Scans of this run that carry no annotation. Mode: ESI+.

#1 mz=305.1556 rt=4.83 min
m/z: 99.1162,183.0435,191.0672,193.0542,212.2402,234.8600,245.0748,269.9233,290.9386,303.1439,303.3041,305.1587
RelativeIntensity: 12,7,10,9,7,14,8,8,6,5,6,100

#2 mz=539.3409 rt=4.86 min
m/z: 89.0606,103.0751,117.0916,131.1102,133.0830,147.1005,161.1166,175.1309,177.1138,180.1049,187.0416,191.1286,194.1243,205.1442,219.1619,265.1578,293.1986,373.2201,435.8745,514.7619,537.3000,537.7926
RelativeIntensity: 44,82,55,15,53,100,29,19,47,20,12,55,14,34,13,12,23,24,14,15,23,21

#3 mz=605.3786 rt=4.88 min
m/z: 89.0603,103.0759,104.0797,117.0912,118.0946,131.1070,133.0856,147.1001,161.1173,177.1116,191.1272,205.1471,235.1557,249.1743,250.1793,253.1616,355.2353,377.2243,593.3514,603.3290,603.3673,603.8341
RelativeIntensity: 25,100,9,51,8,10,23,38,30,30,21,6,8,11,8,8,7,6,7,14,9,6

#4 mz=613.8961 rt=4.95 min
m/z: 117.9990,129.0943,131.1104,191.1239,199.0906,217.1292,232.1017,239.1420,252.0123,361.1881,366.1649,375.3010,412.3249,425.3017,476.2655,493.9590,557.7555,574.4217,593.1799,594.4724,611.4909,613.9017
RelativeIntensity: 63,56,73,71,73,100,69,56,77,63,71,61,57,79,55,80,63,82,60,59,85,58

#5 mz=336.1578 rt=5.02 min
m/z: 117.0942,124.1121,136.0538,138.0500,261.1482,272.8722,279.1128,282.8810,296.8862,303.8968,314.1351,334.2001,336.1552
RelativeIntensity: 32,49,75,43,68,28,40,51,48,34,35,28,100

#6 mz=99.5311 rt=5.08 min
m/z: 79.0182,82.0214,88.0237,97.0318
RelativeIntensity: 63,19,100,63

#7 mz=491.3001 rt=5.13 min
m/z: 89.0611,103.0762,117.0890,129.0988,136.0771,162.1219,165.1138,173.1207,177.1024,191.1217,194.0290,217.1089,260.1665,267.1786,359.2129,405.2098,480.3091,488.7892,488.8278,488.8569,489.2964,491.3003
RelativeIntensity: 9,11,15,7,8,7,9,7,6,7,7,6,8,8,9,7,9,7,11,8,8,100

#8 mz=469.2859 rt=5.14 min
m/z: 103.0756,115.9581,117.0896,133.0845,147.1046,191.1229,243.1145,253.1581,284.3570,335.1513,352.8553,374.2204,393.3921,414.3075,415.0054,429.8529,449.8574,458.7990,466.2776,466.8861,467.2703,469.2854
RelativeIntensity: 21,10,13,22,12,9,12,15,14,9,8,9,9,9,12,11,9,9,10,10,28,100

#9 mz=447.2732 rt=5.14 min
m/z: 89.0802,104.0790,117.1085,131.1051,178.1330,199.0941,233.1237,240.9388,274.8511,278.9336,302.8300,309.8653,329.3416,372.8348,397.8796,422.2064,436.0019,437.3405,438.3463,444.7716,445.2634,447.2726
RelativeIntensity: 12,12,15,12,16,12,13,12,14,18,14,14,14,18,16,12,14,13,12,15,31,100

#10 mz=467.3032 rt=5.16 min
m/z: 103.0723,132.0769,133.0855,157.1158,165.1143,177.1096,245.8686,251.1777,267.1879,308.3457,314.8193,315.8320,318.2033,339.8077,350.8120,359.8714,361.8592,376.3774,379.8866,387.2296,449.3474,464.8451
RelativeIntensity: 100,49,70,41,62,45,48,48,61,51,44,47,46,47,48,41,43,55,49,50,48,56

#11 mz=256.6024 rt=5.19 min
m/z: 108.0882,119.0908,135.0798,141.9898,150.9658,169.0539,173.0138,178.0542,178.0714,191.0261,219.0935,221.0359,227.0793,236.0862,239.0441,240.1422,245.0965,246.0982,247.0872,248.9503,254.0993,254.9934
RelativeIntensity: 19,11,99,9,9,55,15,11,11,13,12,17,29,65,12,10,20,14,10,9,100,11

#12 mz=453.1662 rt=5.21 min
m/z: 103.0745,117.0921,133.0854,147.1066,177.1142,181.0852,189.0756,191.1329,233.0685,235.1511,247.0867,257.8125,268.1357,288.1213,305.1282,305.8977,326.9822,413.2733,419.3938,426.7069,438.2352,453.1676
RelativeIntensity: 42,18,25,8,9,9,8,8,8,8,8,10,7,10,8,7,8,7,8,9,9,100

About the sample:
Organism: Homo sapiens
Instrument: maXis
Clinical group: healthy
Extract: ethanol-water 1:1
Method: C18 reverse phase, ESI positive, maXis
Material: facial skin swab
Project: Shiseido skin samples
